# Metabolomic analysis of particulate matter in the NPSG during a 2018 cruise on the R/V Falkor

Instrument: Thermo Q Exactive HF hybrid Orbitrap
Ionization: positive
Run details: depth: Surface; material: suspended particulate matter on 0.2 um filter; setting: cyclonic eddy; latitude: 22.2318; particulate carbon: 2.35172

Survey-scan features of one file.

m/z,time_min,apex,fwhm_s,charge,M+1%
332.207,11.78,8.2e4,202,-,-
239.164,11.78,6.3e4,304,-,-
231.123,11.78,6.3e4,170,-,-
167.143,11.78,5.5e4,95,-,-
390.212,11.78,5.5e4,88,-,-
285.133,11.78,5.2e4,76,-,-
175.112,11.78,5.2e4,120,-,-
140.107,11.78,4.4e4,34,-,-
378.249,11.78,4.3e4,17,-,-
170.118,11.80,2.0e5,500,-,-
284.988,11.80,7.6e4,188,-,-
124.004,11.80,6.8e4,189,-,-
152.036,11.80,5.8e4,144,-,-
337.205,11.80,5.1e4,75,-,-
268.154,11.80,3.9e4,13,-,-
247.166,11.80,3.9e4,30,-,-
95.050,11.81,9.2e4,28,-,-
225.148,11.81,6.5e4,201,-,-
143.070,11.81,6.3e4,143,-,-
128.071,11.81,6.2e4,211,-,-
173.117,11.81,5.1e4,83,-,-
203.092,11.81,4.6e4,22,-,-
183.113,11.81,4.4e4,13,-,-
237.112,11.81,4.2e4,14,-,-
290.269,11.81,4.0e4,7,-,-
126.091,11.81,3.9e4,7,-,-
102.067,11.81,3.7e4,5,-,-
141.091,11.83,2.2e5,518,-,-
152.082,11.83,5.3e4,168,-,-
185.026,11.83,5.0e4,72,-,-
192.138,11.83,4.6e4,20,-,-
103.087,11.83,4.3e4,14,-,-
336.326,11.83,4.2e4,18,-,-
244.118,11.83,4.0e4,9,-,-
87.045,11.83,3.8e4,16,-,-
218.102,11.84,4.1e4,6,-,-
81.070,11.86,8.9e4,209,-,-
169.122,11.87,8.7e4,419,-,-
259.118,11.87,4.6e4,61,-,-
360.201,11.89,6.3e4,202,-,-
